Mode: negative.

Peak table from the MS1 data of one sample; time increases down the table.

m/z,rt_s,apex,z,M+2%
342.948,451,1.6e3,-,-
633.979,451,1.3e3,-,-
678.062,451,1.3e3,-,-
476.970,453,8.4e3,1,-
350.989,453,3.6e3,-,-
654.957,453,2.3e3,-,-
349.932,453,2.3e3,-,-
656.929,453,2.3e3,-,-
348.956,453,1.7e3,-,-
522.908,453,1.7e3,-,-
329.961,453,1.3e3,-,-
1233.711,453,1.3e3,-,-
595.020,455,1.2e4,1,-
643.174,455,3.7e3,-,-
366.905,455,3.3e3,-,-
482.978,455,3.2e3,-,-
326.965,455,2.6e3,-,-
354.927,455,2.1e3,-,-
467.004,455,2.1e3,-,-
640.955,455,1.9e3,-,-
919.391,455,1.6e3,-,-
542.998,455,1.4e3,-,-
485.951,455,1.3e3,-,-
632.976,458,5.9e3,-,-
305.995,458,3.4e3,-,-
466.967,458,2.8e3,-,-
637.185,458,2.8e3,-,-
777.196,458,2.8e3,-,-
558.974,458,2.6e3,-,-
657.910,458,2.1e3,-,-
463.969,458,1.8e3,-,-
1135.322,458,1.7e3,-,-
388.896,458,1.4e3,-,-
416.902,458,1.3e3,-,-
342.939,458,1.2e3,-,-
617.001,460,1.0e4,-,-
634.951,460,4.6e3,1,-
326.974,460,3.2e3,-,-
639.959,460,1.9e3,-,-
640.969,460,1.9e3,-,-
672.904,460,1.4e3,-,-
633.952,462,3.3e3,-,-
483.954,462,3.3e3,-,-
655.933,462,2.8e3,-,-
656.942,462,2.5e3,-,-
773.005,462,2.1e3,-,-
423.027,462,2.1e3,-,-
283.960,462,2.0e3,-,-
290.994,462,1.8e3,-,-
790.954,462,1.6e3,1,52
904.420,462,1.6e3,-,-
678.922,462,1.5e3,-,-
649.066,462,1.4e3,-,-
1265.979,462,1.2e3,-,-
327.950,464,7.7e3,-,-
455.105,464,7.4e3,-,-
618.976,464,6.3e3,-,-
464.968,464,4.8e3,-,-
332.945,464,4.4e3,-,-
610.997,464,4.1e3,1,-
152.496,464,2.1e3,-,-
453.969,464,1.9e3,-,-
390.871,464,1.8e3,-,-
638.947,464,1.6e3,-,-
641.956,464,1.4e3,-,-
658.942,464,1.3e3,-,-
504.923,464,1.3e3,-,-
357.005,464,1.2e3,-,-
462.971,467,8.3e3,-,-
304.983,467,6.6e3,-,-
461.972,467,6.2e3,-,-
321.083,467,4.2e3,-,-
350.932,467,4.1e3,-,-
486.959,467,4.0e3,-,-
329.948,467,3.2e3,-,-
144.509,467,2.5e3,-,-
386.995,467,2.4e3,-,-
499.928,467,2.3e3,-,-
622.971,467,2.3e3,-,-
368.903,467,2.1e3,-,-
609.973,467,1.8e3,-,-
610.980,469,6.3e3,1,-
311.000,469,4.4e3,-,-
306.990,469,2.9e3,-,-
751.023,469,2.8e3,-,-
632.958,469,1.9e3,-,-
244.962,469,1.8e3,-,-
657.930,469,1.8e3,-,-
522.919,469,1.7e3,-,-
488.949,469,1.6e3,-,-
616.983,469,1.2e3,-,-
328.958,471,1.4e4,-,-
328.950,471,1.3e4,-,-
484.962,471,8.8e3,-,-
617.976,471,6.4e3,-,-
595.004,471,6.2e3,1,-
500.936,471,5.3e3,-,-
461.999,471,3.3e3,-,-
788.979,471,1.8e3,-,-
282.952,471,1.5e3,-,-
